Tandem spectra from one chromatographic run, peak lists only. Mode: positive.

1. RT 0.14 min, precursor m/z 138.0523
138.0553:100 81.9374:72 92.0502:57 96.0784:45 94.0632:43 78.0354:42 52.9986:19 55.9339:15 93.0554:13 80.0369:12

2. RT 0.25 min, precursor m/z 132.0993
58.0654:100 77.0374:24 59.0697:19 51.0238:4 55.0167:4

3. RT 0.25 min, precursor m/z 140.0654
140.0679:100 96.0782:37 53.0010:18 103.0072:6 58.0633:5 112.9205:5 97.0262:5 112.0878:4 113.9702:2 75.9416:2

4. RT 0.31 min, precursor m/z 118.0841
118.0851:100 91.0515:16 58.0664:10 104.9678:7 90.9030:6 59.0711:5 92.9034:3 103.0492:2 63.9292:2 58.9142:1

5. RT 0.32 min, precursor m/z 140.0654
140.0676:100 96.0813:43 52.9974:10 81.0509:3 83.9401:3 58.0687:1

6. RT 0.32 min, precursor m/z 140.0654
96.0779:100 97.0815:14 79.0400:10 53.0007:10

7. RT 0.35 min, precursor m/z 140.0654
81.0442:100 96.0779:69 122.0718:21 57.0317:11 80.9944:10 52.9980:10 83.0581:10 71.0536:10 82.0465:9 97.0933:7

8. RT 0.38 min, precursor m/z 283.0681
219.0585:100 220.0604:10 266.1229:10 192.0385:9 268.1087:9 239.0149:8 222.0828:6 268.0278:4

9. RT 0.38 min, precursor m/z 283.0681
219.0577:100 110.0581:72 212.0995:28 241.0057:19 192.0367:16 166.0461:14 120.0665:14 133.0476:12 219.0283:11 95.0482:10

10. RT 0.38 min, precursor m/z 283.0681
110.0601:100 82.0394:53 68.0396:48 83.0473:41 153.9840:39 120.0680:38 93.0405:32 91.0455:32 70.0553:30 118.0477:28

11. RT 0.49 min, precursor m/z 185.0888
185.0910:100 159.0892:27 167.9561:26 159.0626:22 86.0601:22 142.0676:16 68.0466:13 152.8984:13 168.0409:11 139.1221:10

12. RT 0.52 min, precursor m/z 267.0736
203.0786:100 267.0725:82 176.0552:64 204.0791:46 89.0034:14 177.0578:14 221.0290:7 152.0718:6 241.0663:6 180.0655:6

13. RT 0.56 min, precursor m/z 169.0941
70.0563:100 72.0362:28 68.0424:21 58.0554:16 96.0700:13 56.0412:12 107.0513:11 67.0342:9 80.0361:8 54.0227:8

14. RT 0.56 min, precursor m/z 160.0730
132.0693:100 130.0548:74 142.0512:22 143.0613:21 131.0610:18 115.0483:16 117.0491:15 57.0260:14 133.0732:13 118.0567:9

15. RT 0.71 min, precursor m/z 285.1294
110.0707:100 83.0588:47 82.0541:44 93.0419:40 120.0782:39 130.0626:22 94.0489:14 81.0426:13 95.0587:11 96.9926:10

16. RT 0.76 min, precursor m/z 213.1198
72.0600:100 86.0366:78 86.0741:50 139.0963:32 69.0113:31 171.0435:30 122.0734:30 68.0303:30 100.0536:30 185.0962:29

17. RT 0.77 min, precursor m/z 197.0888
141.0393:100 86.0373:43 84.0241:25 169.0698:18 169.0329:16 68.0293:14 58.0433:12 114.0286:11 56.0310:11 80.0271:10

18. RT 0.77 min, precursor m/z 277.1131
136.0505:100 86.0368:87 107.0243:45 171.0508:26 137.0499:19 170.0393:14 87.0428:14 147.0158:13 114.0295:12 169.0321:11

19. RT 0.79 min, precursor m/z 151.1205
109.0495:100 58.9744:99 68.0283:78 95.0367:71 110.0587:54 70.0442:40 135.0652:39 65.0166:38 96.9863:38 67.0336:30

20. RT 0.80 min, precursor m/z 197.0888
86.0372:100 68.0280:100 58.0442:42 141.0398:22 84.0223:20 80.0309:12 69.0302:9 54.9962:9 142.0405:9 57.0378:7

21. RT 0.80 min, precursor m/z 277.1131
136.0525:100 190.0187:97 207.0559:53 147.0194:47 81.0127:35 249.0916:34 86.0404:26 251.9665:23 206.7806:22 246.1047:17

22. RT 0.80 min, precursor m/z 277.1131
136.0504:100 86.0370:55 68.0275:41 107.0238:39 143.0683:19 84.9403:19 191.0905:17 233.0343:15 191.0206:15 249.1020:15

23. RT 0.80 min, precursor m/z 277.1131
107.0236:100 86.0362:81 91.0302:80 119.0235:33 57.0169:33 145.0503:29 58.0437:28 136.0496:27 260.0698:26 69.0341:24

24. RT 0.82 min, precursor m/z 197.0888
141.0398:100 86.0369:36 84.0221:18 169.0701:18 113.0483:14 68.0277:14 112.0185:9 69.0121:9 114.0338:9 72.9540:8

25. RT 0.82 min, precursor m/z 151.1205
109.0529:100 110.0585:65 110.0710:56 57.0491:51 70.0467:48 110.0086:43 94.0387:37 123.0628:31 83.0285:28 79.0336:27

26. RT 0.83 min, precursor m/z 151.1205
95.0370:100 110.0601:77 70.0430:71 68.0307:67 109.0510:56 55.0094:52 135.0685:45 82.0439:43 58.9719:36 52.9928:34

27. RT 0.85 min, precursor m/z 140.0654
96.0554:100 52.9805:80 81.0318:71 118.0149:60 55.0246:59 112.0686:55 57.0483:49 86.0373:49 53.0170:48 68.0270:41

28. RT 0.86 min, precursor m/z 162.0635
120.0301:100 144.0301:12 121.0398:8 133.0446:7 148.0689:4 91.0277:3 145.0327:3 119.0495:3

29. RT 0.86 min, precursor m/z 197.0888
169.1050:100 86.0371:49 152.0764:38 156.9673:35 86.0773:35 57.0468:31 73.0156:29 151.0962:26 180.0714:25 171.0615:25

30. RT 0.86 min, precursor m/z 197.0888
84.0205:100 169.1063:87 84.0588:86 141.0750:66 70.0439:53 57.0476:48 152.0794:46 115.0301:44 142.0757:43 69.0480:42

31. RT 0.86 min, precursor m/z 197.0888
84.0189:100 71.0355:95 86.0362:89 94.0378:79 69.0487:70 57.0219:69 98.0208:66 56.0328:65 65.0189:57 68.0284:55

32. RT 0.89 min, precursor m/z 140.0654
96.0670:100 114.0760:14 115.0392:12 56.9315:10 57.0575:10 81.0459:9 113.1010:8 70.0530:8 98.9061:8 86.0846:7

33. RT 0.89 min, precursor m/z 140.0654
96.0660:100 52.9894:49 81.0456:27 98.0323:15 86.0830:15 86.9960:14 54.9753:13 83.0416:12 101.0010:11 57.0616:9

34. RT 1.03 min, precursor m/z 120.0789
103.0214:100 77.0071:52 91.0231:26 93.0398:26 82.0174:17 66.0057:11 104.0245:10 92.0167:8 93.9966:5 65.0107:3

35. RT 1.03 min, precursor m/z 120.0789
103.0234:100 77.0094:52 91.0237:34 65.0105:9 107.0254:7 104.0233:7 94.0090:6 80.0174:6 94.0389:5 83.0283:4

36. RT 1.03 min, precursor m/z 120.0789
77.0078:100 50.9964:96 91.0229:30 65.0107:24 79.0110:17 66.0141:17 51.9997:14 78.0138:13 104.0241:12 67.0036:10

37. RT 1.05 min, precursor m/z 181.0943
70.0380:100 125.0374:37 77.0090:31 114.0188:31 56.0230:26 103.0242:21 155.0887:19 97.0330:13 126.0398:10

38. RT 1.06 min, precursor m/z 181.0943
70.0362:100 127.0196:26 125.0372:24 128.0274:17 141.0220:16 84.0138:15 179.0218:14 113.0049:13 71.0423:11 77.0085:11

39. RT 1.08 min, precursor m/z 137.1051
55.0283:100 80.0201:47 50.9963:32 104.0200:30 53.0107:27 96.0107:16 94.0309:14 49.9883:13 56.0227:13 54.0066:13

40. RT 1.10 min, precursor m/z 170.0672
86.0300:100 126.0940:68 69.0293:35 68.0232:33 126.0552:30 91.0233:28 144.0082:28 153.0291:27 142.0375:22 143.0502:22

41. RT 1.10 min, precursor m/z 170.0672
86.0290:100 116.0153:55 68.0219:31 69.0282:26 126.0087:15 128.0234:13 56.9945:12 98.0177:10 144.0106:10 83.0540:10

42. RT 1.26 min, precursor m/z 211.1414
170.0273:100 185.1663:92 86.0945:67 71.0732:41 98.0640:36 70.0687:34 87.1059:33 154.0743:28 186.0237:27 167.1278:24

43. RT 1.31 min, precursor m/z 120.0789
65.0098:100 77.0074:88 50.9957:77 91.0232:44 66.0038:37 104.0172:34 81.0422:28 74.8883:28 78.0151:18 103.0207:12

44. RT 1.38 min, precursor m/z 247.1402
120.0486:100 220.1151:60 72.0515:52 121.0541:39 202.0839:38 174.0943:30 156.0511:14 187.0432:14 175.0921:9 120.0712:8

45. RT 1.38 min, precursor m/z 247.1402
174.0859:100 72.0534:96 120.0477:70 233.0529:54 149.0316:48 125.9895:47 105.0412:46 163.0881:45 57.0288:45 121.0552:40

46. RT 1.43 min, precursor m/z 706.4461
706.4543:100

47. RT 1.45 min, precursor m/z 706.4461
706.4539:100 560.3877:1

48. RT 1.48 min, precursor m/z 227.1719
86.0643:100 182.1149:40 112.0669:17 116.0665:17 210.0530:7 167.0364:7 141.0261:6 209.1057:6 170.0803:5 71.0571:5

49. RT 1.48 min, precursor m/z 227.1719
86.0653:100 114.0565:25 109.0409:20 98.0659:17 185.0777:17 94.0331:15 199.1417:14 133.0385:12 107.0144:11 72.0154:11

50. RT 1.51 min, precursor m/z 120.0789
103.0219:100 67.0286:56 93.0351:46 65.0084:43 95.0530:40 81.0124:39 50.9970:29 92.0192:18 94.0359:16 83.9004:15

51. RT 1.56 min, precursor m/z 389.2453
389.2488:100 361.1647:3 387.2401:2 219.0893:2 199.1195:2 327.1056:2 265.0936:2 289.0901:1 303.0919:1 257.9897:1

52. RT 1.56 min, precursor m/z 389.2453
389.2478:100 91.0562:94 138.0335:46 82.0620:34 138.0865:33 94.0645:29 272.0959:21 159.0602:18 278.1963:15 198.1240:15

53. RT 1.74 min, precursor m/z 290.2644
290.2629:100 173.0732:16 59.0446:16 120.0784:15 244.0378:14 273.1903:12 160.0725:8 55.0541:8 113.0672:6 256.1405:6

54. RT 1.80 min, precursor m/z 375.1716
375.1764:100 357.1645:89 358.1623:19 68.0487:15 227.1359:9 149.0458:9 209.1272:8 86.0958:8 331.1523:7 182.1328:6

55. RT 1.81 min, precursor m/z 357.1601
226.1537:100 343.0106:80 211.0659:73 205.0913:68 216.0838:44 215.0872:44 317.0938:43 339.3248:42 330.0258:38 341.0223:38

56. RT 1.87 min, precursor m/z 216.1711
158.0944:100 98.9750:87 132.0791:76 101.0642:71 189.0992:70 163.1146:61 174.8997:40 100.0748:30

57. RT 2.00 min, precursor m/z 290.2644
242.2468:100 275.2043:97 187.1105:67 163.1155:52 223.1342:41 171.1216:32 251.2064:32 95.0485:28 216.1772:28 276.2172:24

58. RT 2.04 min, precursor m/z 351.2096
219.1997:100 240.1601:60 124.0293:55 254.1156:53 97.0319:47 315.1732:45 307.2284:36 333.1250:35 285.8662:34 283.1518:34

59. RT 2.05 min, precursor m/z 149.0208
65.0573:100 93.0543:90 121.0489:59 94.0560:34 69.0525:11 135.0272:11 107.1058:10 66.0607:9 69.0907:9 95.1028:8

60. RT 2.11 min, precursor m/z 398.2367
398.2355:100 212.1455:20 69.0659:9 382.2223:9 207.1361:4 160.1898:3

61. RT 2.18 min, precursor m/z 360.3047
360.3072:100 256.2616:10 133.0826:6 303.1684:4 172.9501:4 159.0723:4 342.2844:3 174.9490:3 173.1008:2 299.1961:2

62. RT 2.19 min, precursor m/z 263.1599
176.9491:100 263.1612:98 217.1573:72 79.0525:45 125.0919:31 95.0847:28 121.0287:27 181.1167:27 142.0018:26 57.0326:26

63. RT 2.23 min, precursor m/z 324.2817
324.2846:100 153.1107:19 153.0467:17 123.1232:16 137.0936:16 268.2107:14 140.0163:13 154.1265:12 279.2470:11 167.0832:10

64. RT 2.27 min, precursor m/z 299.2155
299.2191:100 282.2764:6 283.2750:1 106.0862:1 256.2521:1 283.0393:1

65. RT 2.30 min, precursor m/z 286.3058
286.3084:100 230.2466:72 57.0695:26 212.2343:9 174.1814:8 175.1871:6 62.0575:5 230.1010:5 113.1286:5 231.2542:4

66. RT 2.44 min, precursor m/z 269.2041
93.0672:100 120.0404:49 254.1973:24 255.1356:21 228.0804:21 269.2081:15 201.1829:13 254.2810:11 130.0719:5

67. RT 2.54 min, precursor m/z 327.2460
300.2347:100

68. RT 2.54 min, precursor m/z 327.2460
312.3442:100 284.3180:31 101.0783:30

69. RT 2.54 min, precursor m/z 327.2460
70.0861:100 58.0802:59 57.0867:54 102.1103:40 88.0944:40 194.1260:23 106.1062:17 85.1204:16 69.0897:4

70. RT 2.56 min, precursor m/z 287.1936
149.1541:100 95.0669:43

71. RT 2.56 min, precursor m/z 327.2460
177.1325:100 151.1195:68 223.1422:55 143.1309:51

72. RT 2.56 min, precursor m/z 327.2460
57.0861:100 88.0956:70 71.1042:27 100.0933:25 102.1111:21 70.0836:21 106.1037:20 86.0766:13 268.3279:10 72.0960:9

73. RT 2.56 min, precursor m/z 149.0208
53.0532:100 89.0801:71 122.1154:67 69.0871:37 107.1028:32 55.0718:32 67.0701:29 95.0655:27 93.0541:27 121.0553:26

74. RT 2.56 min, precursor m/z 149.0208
93.0566:100 79.0714:42 91.0724:35 65.0548:33 106.0927:31 81.0905:27 121.0452:23 123.0555:20 66.0583:19 67.0717:18

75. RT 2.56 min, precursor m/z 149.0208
65.0548:100 91.0770:61 66.0573:52 79.0713:47 74.0292:46 94.0912:36 53.0552:33 53.0203:16 55.0685:15 65.9727:12

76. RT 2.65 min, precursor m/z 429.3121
429.3145:100 158.9549:26 366.0793:17 137.1156:14 251.1247:14 389.2521:13 228.2340:12 414.2630:12 319.1355:12 207.0272:12

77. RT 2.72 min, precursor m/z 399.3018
289.1338:100 165.1648:59 199.1492:48 341.2242:47 312.3459:46 245.1082:36 370.1352:32

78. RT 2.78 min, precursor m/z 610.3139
610.3228:100 486.3860:5 271.1198:5 369.7943:4 226.9525:3 365.1524:2 417.1411:2 582.3158:2 337.1924:2 543.3077:2

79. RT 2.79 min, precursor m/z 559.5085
477.2242:100 429.2713:78 241.0802:75 423.1903:58 235.1579:50 207.0973:49 424.2533:44 494.3167:40 493.3090:39 316.1586:36

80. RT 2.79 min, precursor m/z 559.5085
202.2132:100 525.3172:67 59.0476:66 277.2163:62 477.2270:61 369.1977:61 405.1839:60 355.1476:50 322.1378:48 382.3192:47

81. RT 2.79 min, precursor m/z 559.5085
559.5138:100 513.3624:6 91.0536:6 515.3228:5 268.1316:5 423.0887:4 231.0874:4 59.0471:4 210.1198:3 458.2822:3

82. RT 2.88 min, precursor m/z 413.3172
413.3227:100 226.0840:10 331.2619:8 252.2222:7

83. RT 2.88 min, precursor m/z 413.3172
413.3225:100 87.0449:72 154.0852:33 268.2960:19 354.3300:17 367.7980:17 203.1359:10 259.1617:9 294.3091:8 87.1188:8

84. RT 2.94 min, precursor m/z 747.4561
747.4643:100 730.1237:6 57.0368:5 635.4488:5 665.3500:4 742.9189:4 474.2843:2

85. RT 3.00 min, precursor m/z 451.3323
451.3373:100 437.3496:3 309.2798:3 273.2119:3 339.2471:3 71.0472:1 412.1784:1 212.2340:1 435.3629:1 228.2284:1

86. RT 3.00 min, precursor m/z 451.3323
451.3364:100 411.1669:15 369.1154:7 216.1058:5 212.2459:5 103.0731:4 233.2240:4 417.3741:4 263.2387:4 88.0810:4

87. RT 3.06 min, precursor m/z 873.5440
873.5497:100 656.3011:4 750.9010:2 711.4943:1 859.8979:1 601.0103:1 711.5219:1

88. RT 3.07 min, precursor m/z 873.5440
873.5493:100 712.5097:8 618.5074:8 151.1130:7 496.8989:5 175.0992:5 857.5703:5 59.0526:4 819.3943:4 183.2082:4

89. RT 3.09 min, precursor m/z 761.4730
761.4819:100 743.4680:1

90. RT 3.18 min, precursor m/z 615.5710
615.5790:100 385.2640:1 513.3127:1 507.2779:1 304.9830:1 164.0690:1 265.1159:1 613.3279:1 612.2781:1

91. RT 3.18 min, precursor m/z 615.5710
615.5784:100 376.2613:2 303.1505:2 126.0888:1 557.4065:1 300.2863:1 57.0315:1 612.1926:1 507.3693:1 428.4072:1

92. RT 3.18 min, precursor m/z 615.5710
615.5773:100 73.0293:3 443.3129:2 201.1254:2 195.0698:2 254.2468:2 95.0836:1 612.5436:1 420.2510:1 543.4301:1

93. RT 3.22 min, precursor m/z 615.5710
615.5774:100 59.0494:3 252.1135:2 611.7985:1 613.5863:1 613.6557:1

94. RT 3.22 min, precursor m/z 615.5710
615.5784:100 376.2497:4 97.0969:3 297.2427:2 412.3562:2 335.2256:2 87.0444:1 145.0887:1 573.3951:1 224.0649:1

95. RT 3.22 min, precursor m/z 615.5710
615.5780:100 84.0854:5 242.2830:5 271.1031:3 284.0343:3 256.2625:1 529.3319:1 574.0660:1

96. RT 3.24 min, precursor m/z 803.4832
803.4939:100 289.1760:1 59.0493:1

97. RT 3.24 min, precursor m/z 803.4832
803.4937:100 97.1005:1 251.1240:1 57.0698:1 343.2473:1

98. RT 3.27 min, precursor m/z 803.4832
803.4901:100 101.0977:26 305.7504:23 155.0969:19 411.2776:19 350.2758:17 179.0940:16 378.7867:16 113.1298:15 243.1835:12

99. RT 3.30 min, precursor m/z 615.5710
615.5800:100 226.2116:1 309.3094:1 228.2249:1

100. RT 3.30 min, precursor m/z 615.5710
615.5755:100 352.2452:1 242.2893:1 256.2628:1 612.1568:1 571.1703:1 376.2563:1 487.3290:1 87.0440:1 601.0611:1

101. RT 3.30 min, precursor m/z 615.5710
111.1202:100 72.0776:92 229.1045:84 88.0732:84 88.0439:54 487.3672:52 302.2417:51 210.2224:51 102.0894:42 100.1077:41

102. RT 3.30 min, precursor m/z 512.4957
512.5029:100 256.2572:6 257.2648:5 95.0848:4 88.0732:3 283.2588:2 89.0556:1 284.2686:1 274.2684:1

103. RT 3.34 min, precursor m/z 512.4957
512.5024:100 256.2603:25 283.2630:16 257.2651:4 284.2670:4 57.0698:3 311.2892:2 284.2920:2 71.0909:2 95.0878:2

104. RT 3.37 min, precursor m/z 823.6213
587.9921:100 821.7947:100 549.3691:64 811.2503:62 807.6199:51 788.7501:50 505.3710:47 819.9294:32 818.8307:32

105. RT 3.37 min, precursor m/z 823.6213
823.6313:100 379.2614:2 127.0564:1 714.4978:1 538.4274:1 488.3157:1 519.3395:1 59.0492:1 506.3869:1 806.5206:1

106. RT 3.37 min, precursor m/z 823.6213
823.6286:100 505.3708:2 545.3355:2 101.0974:2 453.2643:1 549.3666:1 588.8084:1 727.5441:1 286.2472:1 292.1332:1

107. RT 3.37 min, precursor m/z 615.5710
615.5793:100 147.1008:3 376.2479:2 175.1348:2 235.1616:1 343.1355:1 419.2449:1 613.9390:1 612.6459:1 439.4553:1

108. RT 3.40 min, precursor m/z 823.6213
823.6318:100 196.1449:2 815.0916:1 545.4121:1 470.3889:1 818.3462:1

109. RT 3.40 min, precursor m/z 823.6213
823.6302:100 71.0830:3 802.5382:2 615.5198:2 244.1709:2 277.1988:2 212.2353:2 447.8933:1 818.6235:1 469.9237:1

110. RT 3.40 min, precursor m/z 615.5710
615.5752:100 344.2193:4 336.7398:2 269.8442:2 612.5946:1 302.2898:1 440.3326:1 222.9652:1 522.3957:1 431.1875:1

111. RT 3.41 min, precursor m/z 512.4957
512.5012:100 256.2617:4 377.3155:4 283.2705:3 58.0663:2 273.2418:1 510.2957:1 257.2602:1 510.2490:1 494.4315:1

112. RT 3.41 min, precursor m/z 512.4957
512.5029:100 256.2613:22 283.2627:21 274.2723:5 71.0834:4 246.2458:4 102.0895:4 70.0671:3 137.1295:3 257.2743:2

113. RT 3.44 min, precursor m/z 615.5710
615.5784:100 612.0662:5 612.1146:2 612.4148:2 359.3098:1 354.8589:1 527.8145:1 597.4449:1 352.0517:1 599.5955:1

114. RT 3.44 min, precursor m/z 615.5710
615.5756:100 355.3789:6 95.0836:4 73.0618:4 309.3208:4 204.1866:3 376.2632:3 372.2382:3 268.2963:3 312.1858:3

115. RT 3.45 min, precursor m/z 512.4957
512.5001:100 283.2582:5 88.0744:5 256.2584:5 390.2415:3 284.2660:2 335.2472:2 296.2778:2 221.2222:1 510.5690:1

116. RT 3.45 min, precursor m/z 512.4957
512.5018:100 256.2598:23 283.2661:17 88.0727:10 284.2661:7 257.2618:7 274.2826:3 311.2943:3 213.1660:3 356.3454:3

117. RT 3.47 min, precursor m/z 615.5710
316.2156:100 203.1308:95 76.0775:95 59.0456:76 329.2070:60 338.3704:47 613.9221:35 377.3039:31 86.0951:28 557.5081:25

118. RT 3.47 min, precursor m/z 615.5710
615.5781:100 351.3256:2 135.1005:2 262.1645:2 508.3688:2 346.2313:1 337.3257:1 59.0468:1 87.0453:1 203.1275:1

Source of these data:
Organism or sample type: Antarctic bacteria
MS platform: Agilent QTOF
Preparation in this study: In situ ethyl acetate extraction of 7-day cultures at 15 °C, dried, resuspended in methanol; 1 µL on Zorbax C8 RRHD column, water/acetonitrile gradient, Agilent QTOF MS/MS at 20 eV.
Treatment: sodium nitroprusside (SNP)
Data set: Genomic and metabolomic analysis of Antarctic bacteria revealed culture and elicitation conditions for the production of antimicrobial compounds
